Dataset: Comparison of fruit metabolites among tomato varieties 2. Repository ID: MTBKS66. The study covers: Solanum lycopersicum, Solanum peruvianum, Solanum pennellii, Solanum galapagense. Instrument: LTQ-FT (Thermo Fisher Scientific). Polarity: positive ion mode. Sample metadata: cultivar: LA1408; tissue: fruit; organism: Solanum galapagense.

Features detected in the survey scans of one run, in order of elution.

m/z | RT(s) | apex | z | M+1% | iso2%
541.274 | 1939 | 8.1e3 | - | - | -
609.241 | 1939 | 6.7e3 | - | - | -
435.251 | 1941 | 1.1e4 | - | - | -
810.446 | 1941 | 8.0e3 | - | - | -
379.039 | 1944 | 7.4e4 | - | - | -
236.184 | 1944 | 6.7e4 | - | - | -
381.035 | 1944 | 2.2e4 | - | - | -
469.348 | 1944 | 1.0e4 | - | - | -
273.076 | 1945 | 1.7e4 | - | - | -
758.536 | 1947 | 9.3e3 | - | - | -
239.212 | 1949 | 1.4e4 | - | - | -
812.420 | 1951 | 1.0e4 | - | - | -
814.559 | 1951 | 9.3e3 | - | - | -
309.998 | 1953 | 2.0e4 | - | - | -
143.118 | 1953 | 1.1e4 | - | - | -
249.206 | 1955 | 2.8e4 | - | - | -
470.357 | 1955 | 1.4e4 | - | - | -
287.222 | 1955 | 1.2e4 | - | - | -
1141.657 | 1955 | 1.1e4 | - | - | -
1120.731 | 1955 | 9.3e3 | - | - | -
1124.644 | 1955 | 7.4e3 | - | - | -
541.281 | 1957 | 3.0e4 | - | - | -
1103.701 | 1957 | 1.5e4 | - | - | -
198.185 | 1961 | 1.3e4 | - | - | -
625.276 | 1961 | 5.8e3 | - | - | -
142.098 | 1963 | 3.9e4 | - | - | -
228.196 | 1963 | 1.5e4 | - | - | -
381.035 | 1965 | 2.4e4 | - | - | -
811.401 | 1965 | 1.2e4 | - | - | -
249.206 | 1967 | 2.6e4 | - | - | -
810.379 | 1967 | 1.3e4 | - | - | -
143.118 | 1967 | 9.7e3 | - | - | -
540.621 | 1967 | 7.8e3 | - | - | -
228.196 | 1971 | 6.3e4 | - | - | -
236.184 | 1973 | 6.8e4 | - | - | -
546.278 | 1973 | 8.4e3 | - | - | -
379.039 | 1975 | 7.1e4 | - | - | -
142.098 | 1975 | 4.0e4 | - | - | -
378.039 | 1975 | 3.4e4 | - | - | -
540.604 | 1975 | 1.5e4 | - | - | -
239.212 | 1976 | 1.5e4 | - | - | -
811.375 | 1976 | 6.0e3 | - | - | -
611.277 | 1978 | 7.1e3 | - | - | -
541.281 | 1980 | 2.3e4 | - | - | -
810.447 | 1980 | 6.5e3 | - | - | -
469.347 | 1982 | 9.8e3 | - | - | -
609.309 | 1982 | 6.8e3 | - | - | -
228.197 | 1982 | 6.3e3 | - | - | -
311.995 | 1982 | 5.9e3 | - | - | -
469.354 | 1984 | 4.2e4 | - | - | -
309.998 | 1984 | 1.8e4 | - | - | -
1101.661 | 1984 | 1.2e4 | - | - | -
207.159 | 1984 | 9.0e3 | - | - | -
811.437 | 1984 | 6.6e3 | - | - | -
235.179 | 1987 | 4.2e4 | - | - | -
810.881 | 1987 | 1.3e4 | - | - | -
759.557 | 1991 | 1.2e4 | - | - | -
236.184 | 1994 | 7.3e4 | - | - | -
235.183 | 1994 | 3.4e4 | - | - | -
625.275 | 1994 | 8.0e3 | - | - | -
789.545 | 1994 | 7.2e3 | - | - | -
541.615 | 1996 | 8.8e3 | - | - | -
759.591 | 1996 | 5.1e3 | - | - | -
142.097 | 1998 | 4.3e4 | - | - | -
540.937 | 2004 | 1.1e4 | - | - | -
379.039 | 2006 | 6.9e4 | - | - | -
1118.722 | 2006 | 3.2e4 | - | - | -
378.039 | 2008 | 3.5e4 | - | - | -
810.379 | 2008 | 1.9e4 | - | - | -
1119.689 | 2008 | 8.9e3 | - | - | -
222.149 | 2010 | 3.7e4 | - | - | -
759.557 | 2010 | 1.6e4 | - | - | -
377.036 | 2010 | 8.7e3 | - | - | -
207.159 | 2010 | 7.9e3 | - | - | -
266.233 | 2012 | 4.8e4 | - | - | -
1118.686 | 2012 | 5.7e3 | - | - | -
224.186 | 2016 | 1.3e4 | - | - | -
198.185 | 2016 | 1.3e4 | - | - | -
833.516 | 2016 | 6.0e3 | - | - | -
142.097 | 2018 | 4.3e4 | - | - | -
271.188 | 2018 | 1.6e4 | - | - | -
541.274 | 2018 | 1.2e4 | - | - | -
380.042 | 2018 | 9.1e3 | - | - | -
810.603 | 2018 | 5.8e3 | - | - | -
470.357 | 2020 | 1.3e4 | - | - | -
143.118 | 2020 | 1.1e4 | - | - | -
609.298 | 2022 | 1.5e4 | - | - | -
1120.729 | 2022 | 1.0e4 | - | - | -
280.248 | 2022 | 9.1e3 | - | - | -
677.375 | 2023 | 7.1e4 | 1 | 26 | -
551.352 | 2023 | 1.2e4 | - | - | -
324.207 | 2023 | 6.6e3 | - | - | -
610.212 | 2023 | 6.1e3 | - | - | -
236.184 | 2025 | 7.3e4 | - | - | -
309.998 | 2025 | 1.8e4 | - | - | -
294.264 | 2025 | 1.7e4 | - | - | -
740.523 | 2025 | 1.3e4 | - | - | -
758.599 | 2025 | 4.9e3 | - | - | -
541.281 | 2027 | 3.5e4 | - | - | -
273.076 | 2027 | 1.5e4 | - | - | -
758.584 | 2029 | 1.3e4 | 1 | 59 | -
224.186 | 2029 | 1.0e4 | - | - | -
377.047 | 2029 | 7.2e3 | - | - | -
236.178 | 2029 | 6.0e3 | - | - | -
810.880 | 2031 | 1.3e4 | - | - | -
377.041 | 2033 | 7.9e4 | - | - | -
142.098 | 2035 | 3.7e4 | - | - | -
381.036 | 2035 | 2.7e4 | - | - | -
812.419 | 2035 | 1.1e4 | - | - | -
469.347 | 2035 | 7.6e3 | - | - | -
271.188 | 2037 | 3.0e4 | - | - | -
280.248 | 2037 | 1.9e4 | - | - | -
378.039 | 2039 | 3.6e4 | - | - | -
266.230 | 2039 | 1.6e4 | - | - | -
377.034 | 2039 | 5.4e3 | - | - | -
540.939 | 2041 | 1.4e4 | - | - | -
273.076 | 2041 | 1.3e4 | - | - | -
404.206 | 2042 | 4.2e4 | - | - | -
1125.684 | 2042 | 1.5e4 | - | - | -
1101.662 | 2042 | 7.8e3 | - | - | -
713.510 | 2044 | 6.4e4 | 1 | 45 | -
541.616 | 2044 | 1.5e4 | - | - | -
336.275 | 2044 | 1.4e4 | - | - | -
404.207 | 2045 | 5.6e4 | - | - | -
294.264 | 2047 | 5.9e4 | - | - | -
762.211 | 2047 | 5.6e4 | 1 | 34 | 80
995.454 | 2047 | 4.7e4 | 1 | 56 | -
790.380 | 2047 | 2.6e4 | - | - | -
811.309 | 2047 | 1.7e4 | - | - | -
740.522 | 2047 | 1.2e4 | - | - | -
611.277 | 2047 | 1.1e4 | - | - | -
378.046 | 2047 | 9.9e3 | - | - | -
280.248 | 2049 | 3.8e4 | - | - | -
287.162 | 2049 | 2.5e4 | - | - | -
425.136 | 2049 | 1.2e4 | - | - | -
784.567 | 2049 | 6.4e3 | - | - | -
236.184 | 2050 | 5.8e4 | - | - | -
811.919 | 2050 | 3.8e4 | - | - | -
142.098 | 2052 | 3.8e4 | - | - | -
308.001 | 2052 | 2.0e4 | - | - | -
759.557 | 2052 | 1.6e4 | - | - | -
350.290 | 2052 | 6.6e3 | - | - | -
266.229 | 2054 | 2.3e4 | - | - | -
273.076 | 2054 | 1.4e4 | - | - | -
788.544 | 2054 | 1.4e4 | - | - | -
391.284 | 2054 | 6.8e3 | - | - | -
469.348 | 2055 | 6.9e3 | - | - | -
810.950 | 2055 | 6.8e3 | - | - | -
810.398 | 2057 | 3.2e4 | - | - | -
540.604 | 2057 | 1.4e4 | - | - | -
1141.659 | 2057 | 9.6e3 | - | - | -
540.621 | 2057 | 6.3e3 | - | - | -
254.088 | 2059 | 5.9e4 | - | - | -
435.251 | 2059 | 5.4e4 | 1 | 25 | -
382.029 | 2059 | 1.8e4 | - | - | -
376.045 | 2059 | 1.5e4 | - | - | -
380.042 | 2059 | 7.5e3 | - | - | -
758.553 | 2062 | 2.8e4 | - | - | -
545.944 | 2062 | 1.9e4 | - | - | -
142.097 | 2064 | 3.6e4 | - | - | -
143.118 | 2064 | 1.0e4 | - | - | -
861.359 | 2065 | 6.3e4 | - | - | -
506.161 | 2065 | 3.7e4 | - | - | -
253.079 | 2067 | 2.5e4 | - | - | -
1495.763 | 2067 | 2.1e4 | - | - | -
294.112 | 2069 | 6.6e4 | - | - | -
254.085 | 2069 | 1.6e4 | - | - | -
861.340 | 2069 | 1.2e4 | - | - | -
862.362 | 2070 | 4.1e4 | - | - | -
381.035 | 2070 | 2.5e4 | - | - | -
758.538 | 2070 | 1.9e4 | - | - | -
540.936 | 2072 | 1.0e4 | - | - | -
266.233 | 2076 | 7.9e4 | - | - | -
273.076 | 2078 | 1.5e4 | - | - | -
469.347 | 2078 | 7.8e3 | - | - | -
435.245 | 2080 | 1.0e4 | - | - | -
249.206 | 2081 | 5.9e4 | - | - | -
280.248 | 2081 | 1.0e4 | - | - | -
1102.663 | 2081 | 7.8e3 | - | - | -
812.418 | 2081 | 6.0e3 | - | - | -
476.277 | 2083 | 3.3e4 | - | - | -
815.564 | 2085 | 8.2e3 | - | - | -
772.569 | 2085 | 4.8e3 | - | - | -
266.233 | 2086 | 6.8e4 | - | - | -
308.000 | 2086 | 1.5e4 | - | - | -
1101.661 | 2086 | 9.1e3 | - | - | -
249.206 | 2088 | 5.1e4 | - | - | -
239.212 | 2088 | 1.5e4 | - | - | -
378.046 | 2088 | 9.7e3 | - | - | -
833.517 | 2088 | 9.4e3 | - | - | -
540.938 | 2090 | 1.1e4 | - | - | -
380.042 | 2090 | 7.5e3 | - | - | -
609.241 | 2090 | 6.3e3 | - | - | -
343.266 | 2090 | 6.1e3 | - | - | -
236.178 | 2090 | 4.8e3 | - | - | -
273.076 | 2096 | 1.8e4 | - | - | -
379.039 | 2097 | 7.9e4 | - | - | -
1118.686 | 2097 | 8.4e3 | 1 | 65 | -
673.481 | 2097 | 4.8e3 | - | - | -
378.039 | 2103 | 3.7e4 | - | - | -
541.281 | 2103 | 2.5e4 | 3 | 49 | -
309.998 | 2103 | 2.0e4 | - | - | -
469.348 | 2103 | 1.0e4 | - | - | -
545.944 | 2104 | 1.0e4 | - | - | -
435.250 | 2106 | 2.6e4 | - | - | -
654.333 | 2106 | 1.4e4 | - | - | -
198.185 | 2108 | 1.3e4 | - | - | -
143.118 | 2108 | 1.2e4 | - | - | -
784.567 | 2108 | 9.4e3 | - | - | -
380.042 | 2108 | 8.6e3 | - | - | -
1253.531 | 2108 | 8.3e3 | - | - | -
143.060 | 2108 | 4.6e3 | - | - | -
470.357 | 2110 | 1.3e4 | - | - | -
249.206 | 2112 | 5.3e4 | - | - | -
224.186 | 2114 | 1.1e4 | - | - | -
381.036 | 2115 | 2.4e4 | - | - | -
435.251 | 2115 | 2.3e4 | - | - | -
143.118 | 2119 | 1.0e4 | - | - | -
267.236 | 2119 | 9.9e3 | - | - | -
1101.663 | 2119 | 8.3e3 | - | - | -
810.448 | 2119 | 6.9e3 | - | - | -
142.098 | 2121 | 4.0e4 | - | - | -
476.277 | 2121 | 2.6e4 | - | - | -
382.029 | 2121 | 1.6e4 | - | - | -
761.579 | 2121 | 7.6e3 | - | - | -
541.616 | 2123 | 1.1e4 | - | - | -
380.042 | 2123 | 7.1e3 | - | - | -
249.206 | 2127 | 5.0e4 | - | - | -
308.001 | 2127 | 2.1e4 | - | - | -
814.560 | 2127 | 1.9e4 | 1 | 37 | -
773.589 | 2127 | 1.1e4 | - | - | -
546.279 | 2127 | 1.1e4 | - | - | -
611.276 | 2127 | 5.9e3 | - | - | -
1102.663 | 2127 | 5.7e3 | - | - | -
381.036 | 2129 | 2.6e4 | - | - | -
810.935 | 2129 | 1.3e4 | - | - | -
610.295 | 2129 | 1.3e4 | - | - | -
730.539 | 2129 | 7.6e3 | - | - | -
810.900 | 2132 | 2.4e4 | - | - | -
819.415 | 2132 | 1.1e4 | - | - | -
810.378 | 2134 | 1.5e4 | 1 | 41 | -
559.124 | 2134 | 1.2e4 | - | - | -
379.039 | 2136 | 8.0e4 | 1 | 9 | -
470.357 | 2136 | 1.5e4 | - | - | -
435.245 | 2136 | 6.4e3 | - | - | -
784.554 | 2138 | 7.3e3 | - | - | -
266.233 | 2140 | 5.0e4 | - | - | -
198.185 | 2140 | 1.1e4 | - | - | -
378.020 | 2140 | 7.3e3 | - | - | -
1139.616 | 2140 | 5.6e3 | - | - | -
295.227 | 2142 | 2.5e4 | - | - | -
330.264 | 2142 | 1.6e4 | - | - | -
610.213 | 2142 | 7.4e3 | - | - | -
253.086 | 2144 | 2.0e4 | - | - | -
609.340 | 2144 | 5.5e3 | - | - | -
382.029 | 2146 | 1.8e4 | - | - | -
1124.647 | 2146 | 9.1e3 | - | - | -
540.597 | 2146 | 7.9e3 | - | - | -
470.349 | 2146 | 6.8e3 | - | - | -
541.282 | 2148 | 3.6e4 | - | - | -
309.998 | 2148 | 2.0e4 | - | - | -
818.413 | 2148 | 1.5e4 | - | - | -
1118.687 | 2148 | 1.0e4 | - | - | -
759.602 | 2148 | 4.8e3 | - | - | -
188.017 | 2148 | 4.3e3 | - | - | -
1120.729 | 2150 | 1.1e4 | - | - | -
311.995 | 2150 | 9.1e3 | - | - | -
267.236 | 2150 | 9.1e3 | - | - | -
308.001 | 2151 | 1.8e4 | - | - | -
679.391 | 2153 | 2.3e4 | - | - | -
545.944 | 2153 | 1.1e4 | - | - | -
610.303 | 2153 | 5.4e3 | - | - | -
609.310 | 2155 | 7.1e3 | - | - | -
761.579 | 2155 | 6.5e3 | - | - | -
309.998 | 2157 | 1.6e4 | - | - | -
518.317 | 2157 | 1.4e4 | - | - | -
239.212 | 2157 | 1.2e4 | - | - | -
609.242 | 2157 | 7.5e3 | - | - | -
785.611 | 2157 | 5.1e3 | - | - | -
815.563 | 2162 | 6.8e3 | - | - | -
142.097 | 2164 | 2.9e4 | - | - | -
381.036 | 2166 | 2.4e4 | - | - | -
541.617 | 2166 | 1.1e4 | - | - | -
834.523 | 2166 | 6.4e3 | - | - | -
327.008 | 2170 | 5.0e4 | - | - | -
331.002 | 2172 | 2.9e4 | - | - | -
812.419 | 2172 | 1.0e4 | - | - | -
380.041 | 2172 | 8.7e3 | - | - | -
237.187 | 2173 | 6.0e3 | - | - | -
810.397 | 2175 | 3.1e4 | - | - | -
142.098 | 2175 | 2.6e4 | - | - | -
810.434 | 2175 | 1.7e4 | 2 | 66 | -
236.178 | 2175 | 6.3e3 | - | - | -
810.449 | 2175 | 6.3e3 | - | - | -
784.568 | 2178 | 9.3e3 | - | - | -
142.098 | 2183 | 3.6e4 | - | - | -
810.951 | 2183 | 7.4e3 | - | - | -
377.033 | 2183 | 4.9e3 | - | - | -
540.939 | 2185 | 1.7e4 | - | - | -
545.945 | 2185 | 1.0e4 | - | - | -
540.956 | 2185 | 7.6e3 | - | - | -
811.401 | 2186 | 1.5e4 | - | - | -
1141.659 | 2186 | 1.2e4 | - | - | -
1101.661 | 2186 | 1.1e4 | - | - | -
284.331 | 2188 | 1.6e4 | - | - | -
271.188 | 2188 | 9.9e3 | - | - | -
249.206 | 2190 | 3.8e4 | - | - | -
788.547 | 2192 | 7.2e3 | - | - | -
266.233 | 2194 | 4.1e4 | - | - | -
786.594 | 2195 | 1.1e4 | - | - | -
518.325 | 2199 | 7.8e4 | 1 | 23 | -
266.233 | 2199 | 3.8e4 | - | - | -
518.317 | 2199 | 1.5e4 | - | - | -
235.183 | 2201 | 4.2e4 | - | - | -
309.998 | 2201 | 2.2e4 | - | - | -
308.001 | 2201 | 2.1e4 | - | - | -
541.274 | 2201 | 9.7e3 | - | - | -
235.185 | 2201 | 9.4e3 | - | - | -
610.212 | 2201 | 6.0e3 | - | - | -
143.118 | 2203 | 9.5e3 | - | - | -
381.036 | 2205 | 2.6e4 | - | - | -
239.212 | 2205 | 1.4e4 | - | - | -
142.098 | 2208 | 2.9e4 | - | - | -
541.617 | 2208 | 1.2e4 | - | - | -
610.306 | 2212 | 4.5e3 | - | - | -
376.023 | 2214 | 4.1e3 | - | - | -
540.939 | 2216 | 1.4e4 | - | - | -
198.185 | 2216 | 8.6e3 | - | - | -
609.241 | 2216 | 6.9e3 | - | - | -
236.177 | 2216 | 6.2e3 | - | - | -
273.076 | 2219 | 1.9e4 | - | - | -
267.236 | 2219 | 8.7e3 | - | - | -
760.560 | 2219 | 7.9e3 | - | - | -
308.001 | 2223 | 1.9e4 | - | - | -
382.029 | 2223 | 1.7e4 | - | - | -
224.186 | 2223 | 1.1e4 | - | - | -
1141.661 | 2223 | 1.0e4 | - | - | -
435.252 | 2223 | 9.8e3 | - | - | -
611.277 | 2223 | 7.5e3 | - | - | -
469.348 | 2225 | 1.2e4 | - | - | -
478.287 | 2226 | 5.3e4 | 1 | 26 | -
810.882 | 2226 | 1.7e4 | - | - | -
541.617 | 2226 | 1.3e4 | - | - | -
236.184 | 2228 | 8.0e4 | - | - | -
1120.732 | 2231 | 1.1e4 | - | - | -
610.274 | 2233 | 4.0e4 | - | - | -
435.275 | 2233 | 3.5e4 | - | - | -
142.098 | 2233 | 3.2e4 | - | - | -
381.036 | 2233 | 2.9e4 | - | - | -
607.265 | 2233 | 1.8e4 | - | - | -
818.413 | 2233 | 1.5e4 | - | - | -
1103.704 | 2233 | 1.4e4 | - | - | -
610.213 | 2233 | 8.9e3 | - | - | -
253.086 | 2235 | 1.5e4 | - | - | -
810.398 | 2237 | 3.2e4 | - | - | -
759.557 | 2239 | 2.8e4 | - | - | -
759.589 | 2239 | 1.3e4 | - | - | -
143.118 | 2239 | 1.1e4 | - | - | -
377.042 | 2240 | 7.8e4 | - | - | -
236.184 | 2240 | 5.5e4 | - | - | -
541.617 | 2240 | 1.5e4 | - | - | -
295.227 | 2242 | 4.4e4 | - | - | -
540.956 | 2242 | 8.8e3 | - | - | -
380.042 | 2242 | 8.0e3 | - | - | -
791.563 | 2242 | 6.5e3 | - | - | -
313.238 | 2243 | 1.4e4 | - | - | -
1139.612 | 2243 | 1.1e4 | - | - | -
921.511 | 2245 | 1.3e4 | - | - | -
249.206 | 2248 | 3.5e4 | - | - | -
308.001 | 2250 | 2.2e4 | - | - | -
540.604 | 2250 | 2.0e4 | - | - | -
761.580 | 2250 | 1.3e4 | - | - | -
610.303 | 2250 | 5.3e3 | - | - | -
469.347 | 2254 | 7.6e3 | - | - | -
810.899 | 2256 | 2.9e4 | - | - | -
142.097 | 2256 | 2.7e4 | - | - | -
309.998 | 2256 | 1.9e4 | - | - | -
790.560 | 2256 | 1.6e4 | - | - | -
545.945 | 2256 | 1.2e4 | - | - | -
198.185 | 2256 | 1.1e4 | - | - | -
288.254 | 2259 | 3.0e4 | - | - | -
239.212 | 2259 | 1.4e4 | - | - | -
810.380 | 2259 | 1.2e4 | - | - | -
811.440 | 2259 | 6.0e3 | - | - | -
609.291 | 2261 | 4.1e4 | - | - | -
382.023 | 2261 | 5.3e3 | - | - | -
810.450 | 2261 | 5.0e3 | - | - | -
236.178 | 2263 | 6.6e3 | - | - | -
517.387 | 2265 | 3.1e4 | - | - | -
309.998 | 2265 | 2.0e4 | - | - | -
786.594 | 2265 | 7.0e3 | - | - | -
477.395 | 2266 | 3.4e4 | 1 | 31 | -
343.266 | 2266 | 1.2e4 | - | - | -
758.507 | 2266 | 5.6e3 | - | - | -
540.604 | 2268 | 1.4e4 | 3 | 131 | -
478.304 | 2268 | 8.0e3 | - | - | -
477.388 | 2268 | 6.6e3 | - | - | -
478.287 | 2269 | 4.2e4 | 1 | 28 | -
758.599 | 2269 | 1.2e4 | - | - | -
812.422 | 2269 | 1.0e4 | - | - | -
